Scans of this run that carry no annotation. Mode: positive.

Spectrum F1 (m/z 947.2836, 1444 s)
930.6208 = 4837 | 929.5969 = 8687 | 928.5813 = 9999 | 911.6301 = 3952 | 903.1412 = 3079 | 889.6820 = 2594 | 888.5842 = 3961 | 887.6110 = 2111 | 886.8640 = 4203 | 884.6829 = 2926 | 837.5426 = 2995 | 810.5865 = 3277 | 783.2213 = 2235 | 646.5098 = 2626

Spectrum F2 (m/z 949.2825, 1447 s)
932.6673 = 1241 | 931.6009 = 2983 | 930.6850 = 775 | 913.9404 = 361 | 911.7655 = 349 | 890.5969 = 491 | 889.5094 = 571 | 888.6352 = 982 | 864.6991 = 7607 | 863.6205 = 9999 | 837.6069 = 412 | 828.3521 = 323 | 766.6436 = 310 | 530.3597 = 300

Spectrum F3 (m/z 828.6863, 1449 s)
819.3009 = 253 | 811.5531 = 166 | 810.5952 = 971 | 809.7759 = 201 | 799.6676 = 976 | 798.7922 = 1738 | 769.5851 = 760 | 768.6234 = 304 | 632.6185 = 191 | 576.3697 = 326 | 575.3928 = 146 | 566.4539 = 249 | 309.3245 = 152 | 183.9939 = 9999

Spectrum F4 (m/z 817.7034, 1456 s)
799.7518 = 2842 | 799.0895 = 113 | 186.0373 = 937 | 185.0251 = 2737 | 184.0088 = 9999

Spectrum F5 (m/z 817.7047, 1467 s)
801.5336 = 186 | 800.6290 = 107 | 799.5792 = 2546 | 757.5206 = 316 | 185.9942 = 622 | 184.9852 = 1909 | 183.9757 = 9999

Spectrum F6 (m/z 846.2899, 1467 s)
369.1214 = 785 | 355.0694 = 1339 | 299.0613 = 2527 | 295.1028 = 2135 | 281.0508 = 3935 | 239.0948 = 2905 | 225.0426 = 5917 | 221.0841 = 9999 | 209.0116 = 428 | 207.0320 = 2320 | 184.0731 = 2027 | 167.0554 = 423 | 149.0447 = 3977 | 147.0655 = 1420

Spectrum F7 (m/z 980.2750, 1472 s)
429.0880 = 2230 | 415.0365 = 4709 | 400.9843 = 1903 | 359.0282 = 6147 | 355.0695 = 8510 | 341.0173 = 8847 | 299.0612 = 6742 | 285.0095 = 2846 | 281.0508 = 9999 | 239.0948 = 2440 | 225.0426 = 5000 | 221.0842 = 8510 | 149.0447 = 6801 | 147.0656 = 2085

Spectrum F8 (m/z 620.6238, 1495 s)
602.5463 = 9999 | 601.5600 = 8378 | 590.5419 = 1350 | 589.5972 = 1175 | 355.3194 = 505 | 354.3088 = 471 | 283.2280 = 579 | 282.2391 = 632 | 266.2149 = 1774 | 265.2039 = 5190 | 264.2164 = 4692 | 252.1828 = 422 | 251.1930 = 1105 | 250.1676 = 1183

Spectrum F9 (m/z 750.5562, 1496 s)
733.5043 = 5530 | 732.5845 = 9999 | 731.4823 = 1792 | 718.2881 = 1955 | 715.5707 = 5504 | 714.4010 = 1740 | 692.1092 = 1512 | 690.4601 = 7976 | 687.6673 = 1382 | 672.4173 = 4091 | 665.2050 = 2317 | 663.3361 = 2640 | 626.4758 = 9605 | 390.2045 = 2757

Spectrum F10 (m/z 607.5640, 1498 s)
607.5715 = 9999 | 589.6003 = 174 | 551.2466 = 748 | 325.3228 = 201 | 323.2907 = 240 | 285.2864 = 131 | 267.2247 = 3449 | 249.2121 = 974 | 193.2463 = 211 | 179.1078 = 241 | 165.1095 = 197 | 153.1463 = 98 | 151.1112 = 283 | 137.0534 = 419

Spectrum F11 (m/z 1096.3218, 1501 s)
1079.0941 = 9999 | 1077.8615 = 8416 | 1060.0776 = 5185 | 1057.4652 = 3084 | 1035.9535 = 6534 | 1011.5466 = 2326 | 1007.8768 = 3630 | 982.7087 = 3282 | 815.6373 = 3360 | 814.6542 = 5491 | 813.4671 = 3441 | 786.5931 = 7391 | 785.5344 = 4568 | 430.2571 = 3099

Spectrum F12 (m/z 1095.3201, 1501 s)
1077.7928 = 7436 | 1076.8479 = 4386 | 1074.8370 = 2524 | 1052.8290 = 1817 | 1037.8829 = 1421 | 1035.9802 = 4510 | 1034.9133 = 2677 | 964.8585 = 1422 | 814.6123 = 4146 | 813.5914 = 9999 | 786.4954 = 5175 | 785.5598 = 9660 | 430.2539 = 4621 | 402.1908 = 1283

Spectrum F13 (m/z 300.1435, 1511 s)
283.1904 = 6591 | 282.1385 = 9999 | 272.2761 = 2974 | 264.1919 = 1570 | 258.0580 = 5792 | 240.1112 = 3144 | 239.1912 = 1736 | 152.1181 = 2946 | 149.8221 = 1162 | 140.1010 = 979 | 131.0847 = 1159 | 127.0200 = 1869 | 114.0235 = 3234 | 97.9229 = 3352

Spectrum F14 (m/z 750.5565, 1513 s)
731.5977 = 351 | 701.5949 = 235 | 641.5765 = 485 | 626.5815 = 252 | 494.3698 = 250 | 493.3755 = 1011 | 492.3731 = 428 | 452.3661 = 276 | 451.3651 = 1421 | 450.3627 = 702 | 434.3571 = 2264 | 433.3540 = 9999 | 432.3508 = 5922 | 264.2678 = 1119

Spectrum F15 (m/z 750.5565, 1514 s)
733.6486 = 526 | 732.6072 = 2068 | 731.6221 = 1341 | 715.6205 = 491 | 672.6557 = 963 | 671.5797 = 2420 | 670.9092 = 870 | 632.5907 = 672 | 626.6918 = 608 | 493.4309 = 486 | 434.3358 = 2071 | 433.3278 = 9999 | 432.3528 = 6054 | 390.3502 = 508

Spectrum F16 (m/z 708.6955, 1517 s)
691.5283 = 4299 | 690.5787 = 4841 | 673.5052 = 2580 | 672.2000 = 687 | 650.6831 = 9999 | 649.6378 = 753 | 632.5999 = 7909 | 630.5510 = 757 | 610.8722 = 584 | 578.4284 = 632 | 549.5007 = 876 | 437.2728 = 888 | 411.4227 = 2066 | 409.3696 = 1446

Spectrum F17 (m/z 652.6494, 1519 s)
634.6490 = 9999 | 616.6386 = 682 | 368.3888 = 487 | 354.3733 = 980 | 316.3203 = 462 | 309.2788 = 268 | 302.3053 = 319 | 298.3102 = 2262 | 284.2947 = 1150 | 282.3165 = 187 | 280.3002 = 989 | 268.2998 = 321 | 266.2849 = 387 | 109.1011 = 162

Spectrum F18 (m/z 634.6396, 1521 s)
634.6481 = 4487 | 616.6357 = 1487 | 370.3952 = 216 | 369.3923 = 319 | 368.3878 = 796 | 284.2848 = 695 | 283.2820 = 2306 | 282.2791 = 1442 | 266.2737 = 2844 | 265.2717 = 9999 | 264.2684 = 7206 | 254.2754 = 341 | 253.2719 = 1195 | 252.2682 = 867

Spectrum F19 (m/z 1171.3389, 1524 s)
1154.0897 = 3235 | 1153.0159 = 9999 | 1135.9442 = 5055 | 1135.0657 = 980 | 1112.0864 = 1891 | 1110.3354 = 2076 | 1086.6459 = 990 | 1069.0951 = 921 | 1055.8197 = 2028 | 1026.8662 = 1939 | 1022.9994 = 1119 | 983.0842 = 1158 | 919.4780 = 3073 | 837.6969 = 934

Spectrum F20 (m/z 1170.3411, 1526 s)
1152.8119 = 9999 | 1151.8846 = 4887 | 1147.6830 = 1661 | 1111.0984 = 4277 | 1110.0453 = 7092 | 1090.3296 = 1624 | 1085.9586 = 2897 | 1081.9493 = 4164 | 1065.9156 = 2477 | 1014.1391 = 2253 | 984.1394 = 2374 | 967.8638 = 2525 | 870.5355 = 2755 | 850.7152 = 1781

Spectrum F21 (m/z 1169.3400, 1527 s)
1152.7500 = 3389 | 1151.7614 = 7341 | 1150.9784 = 9999 | 1132.9418 = 3022 | 1125.8623 = 1781 | 1123.0017 = 2341 | 1109.0529 = 5487 | 1107.7045 = 2470 | 1094.6874 = 1908 | 1081.0360 = 2681 | 1036.3992 = 2054 | 968.9222 = 2264 | 887.6277 = 1633 | 291.1816 = 1849

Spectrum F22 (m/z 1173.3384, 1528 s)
1155.9662 = 4736 | 1155.2117 = 8693 | 1137.4758 = 3328 | 1129.3638 = 4392 | 1112.9303 = 6172 | 1095.8755 = 3314 | 1088.6891 = 9999 | 1040.7379 = 5835 | 1036.9832 = 3312 | 940.8013 = 3896 | 921.7006 = 3846 | 920.5995 = 6376 | 889.1641 = 4299 | 799.8942 = 3668

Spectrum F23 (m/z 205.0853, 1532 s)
187.0005 = 299 | 177.0988 = 365 | 160.9724 = 154 | 159.1228 = 573 | 148.9506 = 9999 | 145.0472 = 166 | 134.9894 = 255 | 125.1309 = 271 | 105.0785 = 1809 | 103.9663 = 1319

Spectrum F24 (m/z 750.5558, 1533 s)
733.6031 = 3044 | 732.6320 = 3466 | 715.5786 = 1692 | 690.5599 = 2450 | 575.4252 = 3845 | 561.4140 = 1645 | 533.4783 = 1549 | 507.4543 = 1996 | 491.3953 = 1534 | 479.3286 = 2861 | 477.3379 = 2359 | 453.3292 = 7021 | 451.2804 = 2340 | 432.2938 = 9999

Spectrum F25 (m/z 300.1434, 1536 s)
283.1685 = 9999 | 282.1630 = 2429 | 271.3365 = 2162 | 256.2774 = 1052 | 249.2477 = 1626 | 247.0814 = 1830 | 245.8670 = 2129 | 245.0752 = 1051 | 244.0349 = 1462 | 240.0686 = 4445 | 238.2927 = 1218 | 226.2480 = 765 | 210.9801 = 1369 | 141.1241 = 878

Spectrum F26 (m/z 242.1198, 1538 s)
225.1150 = 3974 | 224.1396 = 8886 | 223.2764 = 3181 | 214.2269 = 1319 | 200.0562 = 2776 | 199.2081 = 2690 | 197.1692 = 1243 | 196.1690 = 2702 | 184.1237 = 2345 | 182.9637 = 2541 | 182.0771 = 9999 | 169.1323 = 3427 | 142.8913 = 1164 | 122.0053 = 1626

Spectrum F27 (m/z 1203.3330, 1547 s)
1184.9104 = 2141 | 504.0367 = 4919 | 503.0373 = 5341 | 430.0610 = 7114 | 429.0289 = 9999 | 415.0694 = 1443 | 356.1336 = 4287 | 355.0691 = 8402 | 342.0721 = 1540 | 341.0335 = 5366 | 324.9287 = 1409 | 282.0916 = 1752 | 281.0540 = 5854 | 267.0145 = 1311

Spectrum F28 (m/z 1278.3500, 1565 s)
1260.9633 = 2077 | 505.1151 = 3720 | 502.9803 = 4170 | 431.0569 = 3386 | 430.0594 = 5458 | 428.9691 = 8456 | 357.0312 = 3952 | 356.1154 = 5624 | 354.9753 = 9999 | 341.8864 = 2551 | 341.0131 = 5146 | 324.9833 = 2062 | 282.0486 = 2057 | 281.0753 = 2510

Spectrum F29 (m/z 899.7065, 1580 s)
882.6732 = 171 | 881.7057 = 248 | 622.3885 = 964 | 621.4270 = 6514 | 620.4465 = 1589 | 619.4450 = 9999 | 617.4081 = 203 | 600.4370 = 176 | 599.4557 = 592 | 598.4688 = 157 | 597.4401 = 730

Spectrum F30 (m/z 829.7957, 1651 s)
570.5469 = 9999 | 523.4713 = 4458 | 299.2579 = 254 | 272.2966 = 731 | 254.2856 = 208 | 225.2210 = 1070 | 149.1321 = 164 | 135.1168 = 197 | 123.1167 = 271 | 121.1010 = 281 | 111.1167 = 213 | 109.1007 = 477 | 97.1012 = 161 | 95.0852 = 662

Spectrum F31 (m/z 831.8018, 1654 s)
814.7064 = 968 | 813.7405 = 228 | 603.4385 = 493 | 577.4005 = 324 | 575.3829 = 770 | 572.4572 = 9999 | 571.5124 = 8940 | 570.5229 = 2469 | 569.5447 = 122 | 549.3784 = 665 | 525.3981 = 3322 | 524.4154 = 3584 | 523.3900 = 1172

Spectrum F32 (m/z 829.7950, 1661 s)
570.5471 = 9999 | 523.4714 = 4548 | 299.2589 = 202 | 272.2962 = 729 | 254.2861 = 216 | 225.2211 = 1038 | 207.2111 = 136 | 137.1324 = 155 | 135.1168 = 275 | 123.1167 = 329 | 121.1012 = 185 | 109.1009 = 493 | 97.1012 = 187 | 95.0852 = 783

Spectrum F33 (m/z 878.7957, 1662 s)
861.6912 = 4733 | 623.4338 = 9999 | 605.4774 = 3117 | 604.4646 = 4736 | 603.4896 = 3264 | 602.4853 = 1232 | 601.4496 = 1074 | 599.4476 = 6552 | 597.5020 = 7568 | 581.4678 = 2090 | 580.4602 = 3332 | 579.4556 = 4179 | 578.4658 = 4455 | 577.4691 = 3374

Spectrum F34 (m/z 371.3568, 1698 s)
289.2295 = 3968 | 288.2255 = 5484 | 274.2446 = 4934 | 260.1990 = 5625 | 259.2230 = 4993 | 258.2172 = 5822 | 245.1767 = 5544 | 244.1797 = 9999 | 234.1839 = 4055 | 216.1185 = 4449 | 204.1239 = 4018 | 190.1297 = 3858 | 162.0783 = 4312 | 161.0651 = 3971

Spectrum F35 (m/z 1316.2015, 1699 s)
1298.9379 = 5864 | 1297.7977 = 9999 | 1288.2576 = 381 | 1272.9785 = 642 | 1255.9836 = 161 | 1225.8698 = 862 | 1183.7854 = 686 | 979.8315 = 525 | 869.9390 = 630 | 620.2726 = 413 | 579.4106 = 747

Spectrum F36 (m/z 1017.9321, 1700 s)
741.5368 = 201 | 737.5812 = 319 | 729.4869 = 331 | 661.4802 = 232 | 649.4489 = 5551 | 647.4769 = 2472 | 565.4062 = 709 | 493.3894 = 931 | 369.2466 = 9999 | 367.1956 = 209 | 287.1596 = 260 | 259.0812 = 270 | 257.1531 = 220 | 243.1349 = 195

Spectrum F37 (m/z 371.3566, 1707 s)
289.2289 = 6565 | 288.2337 = 5514 | 275.2109 = 4562 | 274.2238 = 4376 | 260.1904 = 5503 | 259.2398 = 5498 | 258.1962 = 4805 | 245.1499 = 6565 | 244.1551 = 9999 | 234.1775 = 5189 | 204.1580 = 4208 | 190.0868 = 4597 | 162.0594 = 5130 | 135.0614 = 4480

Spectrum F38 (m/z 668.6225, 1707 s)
660.2738 = 320 | 651.5565 = 970 | 650.4614 = 252 | 648.7244 = 222 | 551.2936 = 174 | 542.3878 = 143 | 482.4976 = 146 | 371.3316 = 7367 | 370.3553 = 9999 | 369.2737 = 5405 | 363.3875 = 231 | 301.3003 = 316 | 298.3333 = 143 | 257.1552 = 140

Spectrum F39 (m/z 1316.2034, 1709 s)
1299.0378 = 5426 | 1297.9714 = 9999 | 1285.9746 = 488 | 1280.0402 = 952 | 1270.5417 = 1117 | 1258.1785 = 530 | 1256.9960 = 606 | 1256.2302 = 1997 | 1228.2539 = 616 | 1226.0673 = 1912 | 1186.2760 = 509 | 1184.8936 = 895 | 1183.7666 = 1156 | 1041.8706 = 489

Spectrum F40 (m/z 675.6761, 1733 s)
658.3690 = 312 | 657.4648 = 1378 | 639.5504 = 237 | 617.3974 = 190 | 615.2553 = 268 | 587.2927 = 188 | 545.2633 = 142 | 371.3155 = 293 | 370.2914 = 507 | 369.2746 = 454 | 307.7951 = 169 | 307.1537 = 3701 | 306.1702 = 9999 | 305.1683 = 7392

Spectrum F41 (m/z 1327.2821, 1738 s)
1321.1392 = 2680 | 1308.8229 = 8262 | 1297.2068 = 5941 | 1277.5079 = 1554 | 1270.2197 = 2851 | 1267.8976 = 3016 | 1202.0652 = 3912 | 1199.5024 = 2688 | 1040.9720 = 9999 | 975.0024 = 7607 | 967.7214 = 1195 | 675.5424 = 2170 | 363.3155 = 5489

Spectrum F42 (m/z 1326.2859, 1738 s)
1308.9200 = 8335 | 1307.8005 = 5767 | 1297.4725 = 4195 | 1296.0212 = 3523 | 1266.1370 = 8480 | 1217.3370 = 1999 | 1193.7854 = 1393 | 1141.1078 = 1402 | 1079.6349 = 4787 | 1072.1906 = 3398 | 1044.9561 = 3568 | 977.5204 = 5152 | 673.6912 = 9999 | 632.7133 = 5712

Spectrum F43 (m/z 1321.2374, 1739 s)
1304.3063 = 3226 | 1303.4288 = 9999 | 1302.3544 = 2897 | 1288.9138 = 2400 | 1285.1835 = 2808 | 1284.5674 = 2909 | 1266.2416 = 4834 | 1260.9584 = 4448 | 1260.2574 = 2227 | 1230.0468 = 2958 | 1162.9788 = 2014 | 1077.0348 = 3989 | 956.9391 = 3366 | 403.4945 = 4209

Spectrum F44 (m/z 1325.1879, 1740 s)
1325.1702 = 9999 | 1313.0618 = 451 | 1311.8494 = 358 | 1307.3170 = 2121 | 1306.6783 = 494 | 1294.9758 = 269 | 1278.9667 = 605 | 1265.3696 = 1932 | 1263.9631 = 996 | 1221.1613 = 283 | 1081.0447 = 512 | 1055.8384 = 1532 | 1051.4127 = 416 | 583.5630 = 1067

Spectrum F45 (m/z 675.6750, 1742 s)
658.4099 = 185 | 657.5287 = 603 | 639.6818 = 130 | 617.4274 = 102 | 587.3619 = 117 | 371.3993 = 266 | 370.2382 = 823 | 369.2733 = 434 | 307.1606 = 3891 | 306.1593 = 9999 | 305.1608 = 7870

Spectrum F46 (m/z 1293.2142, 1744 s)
1276.1138 = 2437 | 1275.0994 = 9639 | 1274.1506 = 1509 | 1237.9323 = 1558 | 1235.7971 = 2306 | 1233.1901 = 5326 | 1231.2539 = 1946 | 1219.0946 = 2857 | 1091.1664 = 1282 | 1083.8790 = 1299 | 1081.7384 = 3238 | 1059.8273 = 3266 | 1041.7329 = 9999 | 1039.7906 = 4081

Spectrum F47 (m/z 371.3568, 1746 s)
289.1677 = 7632 | 288.2018 = 4807 | 274.1732 = 5287 | 261.1853 = 5771 | 259.1565 = 4650 | 258.1244 = 4836 | 245.1332 = 8259 | 244.1135 = 9999 | 234.1240 = 7292 | 204.1892 = 4996 | 190.0826 = 4977 | 162.0480 = 7540 | 147.1576 = 5016 | 135.9832 = 5601

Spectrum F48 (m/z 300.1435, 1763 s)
290.0391 = 825 | 283.0934 = 8280 | 282.2272 = 9999 | 240.0011 = 1351 | 226.2776 = 891 | 225.2631 = 514 | 209.7627 = 914 | 195.1926 = 1178 | 192.1082 = 809 | 156.0341 = 535 | 144.0911 = 627 | 138.9830 = 502 | 112.9892 = 519 | 95.1077 = 1067

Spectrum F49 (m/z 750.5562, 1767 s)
750.5565 = 9999 | 733.5324 = 2821 | 732.6688 = 5039 | 731.8273 = 3847 | 721.8332 = 1683 | 706.0347 = 1532 | 692.4816 = 2324 | 690.3007 = 2801 | 665.1329 = 2168 | 663.5165 = 1816 | 662.3682 = 1886 | 614.3075 = 2078 | 322.2861 = 1895 | 321.1765 = 1527

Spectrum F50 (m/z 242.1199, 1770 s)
225.1317 = 1741 | 223.9154 = 7089 | 214.0692 = 914 | 206.0885 = 1610 | 198.1557 = 793 | 195.9947 = 1462 | 184.1182 = 898 | 182.9706 = 2125 | 181.9709 = 9999 | 168.9974 = 2474 | 159.9466 = 727 | 156.1268 = 652 | 154.1182 = 623 | 97.9639 = 734

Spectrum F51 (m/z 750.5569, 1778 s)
733.5032 = 4286 | 732.6568 = 9999 | 731.7705 = 5344 | 715.4628 = 2544 | 714.4368 = 2593 | 707.2952 = 2507 | 692.4260 = 6620 | 690.2520 = 7441 | 665.4170 = 2741 | 663.4889 = 4919 | 626.6537 = 4069 | 614.1989 = 2686 | 382.3286 = 2705 | 322.2045 = 2724

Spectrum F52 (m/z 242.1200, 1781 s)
225.2270 = 5898 | 224.1371 = 9999 | 223.1227 = 2568 | 200.1429 = 2335 | 196.1363 = 2106 | 184.1493 = 1833 | 183.1216 = 2352 | 181.9972 = 9262 | 181.1079 = 2328 | 169.1105 = 3337 | 155.9060 = 1424 | 127.9690 = 1510 | 112.9698 = 1077 | 98.0389 = 1377

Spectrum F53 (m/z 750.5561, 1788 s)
742.2648 = 2184 | 733.5583 = 4280 | 732.5227 = 9999 | 692.4173 = 3872 | 691.3933 = 2452 | 690.6322 = 5081 | 665.3131 = 2751 | 662.8157 = 2145 | 634.5511 = 1682 | 626.4610 = 1968 | 614.2100 = 3638 | 609.4579 = 1607 | 382.2379 = 2181 | 381.1786 = 1791

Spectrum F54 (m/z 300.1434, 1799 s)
283.3198 = 5035 | 265.0680 = 3199 | 245.0818 = 3590 | 242.0540 = 4351 | 240.1891 = 6371 | 209.1292 = 4634 | 190.1756 = 4760 | 167.9446 = 6568 | 153.0247 = 2352 | 140.1141 = 2543 | 135.1704 = 3050 | 115.9729 = 2891 | 114.0200 = 9999 | 98.1022 = 5216

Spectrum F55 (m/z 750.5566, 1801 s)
733.6008 = 4838 | 732.6879 = 9999 | 731.8370 = 3708 | 715.7282 = 2738 | 715.0712 = 2269 | 704.5339 = 4979 | 692.4366 = 3410 | 691.2820 = 2640 | 690.4437 = 6150 | 689.6989 = 2364 | 665.3196 = 9542 | 663.5445 = 5208 | 626.6618 = 3361 | 469.4293 = 2008

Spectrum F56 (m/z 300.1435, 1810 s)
283.2055 = 9999 | 282.1877 = 6319 | 255.1881 = 2651 | 246.2336 = 1533 | 242.1367 = 1695 | 241.1726 = 1425 | 240.0149 = 4920 | 225.9581 = 1839 | 205.9372 = 1475 | 205.2011 = 1267 | 164.0163 = 2022 | 141.9251 = 1073 | 137.0850 = 1371 | 114.1028 = 1295

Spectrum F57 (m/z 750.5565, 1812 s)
733.6136 = 5919 | 732.6098 = 9238 | 731.7552 = 2818 | 714.0076 = 3489 | 693.0726 = 2321 | 692.2751 = 9999 | 691.3234 = 2199 | 690.4681 = 4075 | 665.2265 = 4652 | 663.5523 = 5344 | 633.5521 = 2173 | 614.1382 = 2772 | 544.3579 = 2482 | 321.2571 = 3319

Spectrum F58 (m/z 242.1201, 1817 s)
225.1800 = 2097 | 224.1872 = 7231 | 206.1562 = 803 | 199.9586 = 1882 | 199.1646 = 766 | 185.1465 = 793 | 183.0406 = 2663 | 181.9808 = 9999 | 170.1812 = 695 | 169.1174 = 2588 | 168.1946 = 1960 | 158.0487 = 627 | 98.1152 = 2179 | 81.0125 = 869

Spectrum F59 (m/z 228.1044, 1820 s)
211.1287 = 6396 | 210.0786 = 9999 | 192.2238 = 4746 | 187.0825 = 5615 | 186.1674 = 1529 | 184.9588 = 1282 | 182.1657 = 4411 | 170.0616 = 5209 | 169.0469 = 3220 | 168.0148 = 4602 | 156.1552 = 1341 | 152.1283 = 1770 | 140.1595 = 1592 | 111.0116 = 1963

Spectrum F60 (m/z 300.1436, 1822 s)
283.1722 = 6703 | 282.1610 = 9999 | 265.2798 = 929 | 258.1837 = 2151 | 256.1116 = 1745 | 248.2583 = 852 | 245.0824 = 604 | 241.1761 = 842 | 240.1067 = 2993 | 238.2241 = 1121 | 212.0916 = 1722 | 155.0466 = 1304 | 152.0343 = 1251 | 124.1534 = 543

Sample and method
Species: Homo sapiens
MS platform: LTQ Velos ETD
Study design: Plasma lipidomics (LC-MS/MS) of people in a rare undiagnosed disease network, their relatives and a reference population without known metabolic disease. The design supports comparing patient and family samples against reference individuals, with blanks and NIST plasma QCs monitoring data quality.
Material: blood plasma
Clinical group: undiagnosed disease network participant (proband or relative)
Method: LC-MS/MS lipidomics positive mode
Data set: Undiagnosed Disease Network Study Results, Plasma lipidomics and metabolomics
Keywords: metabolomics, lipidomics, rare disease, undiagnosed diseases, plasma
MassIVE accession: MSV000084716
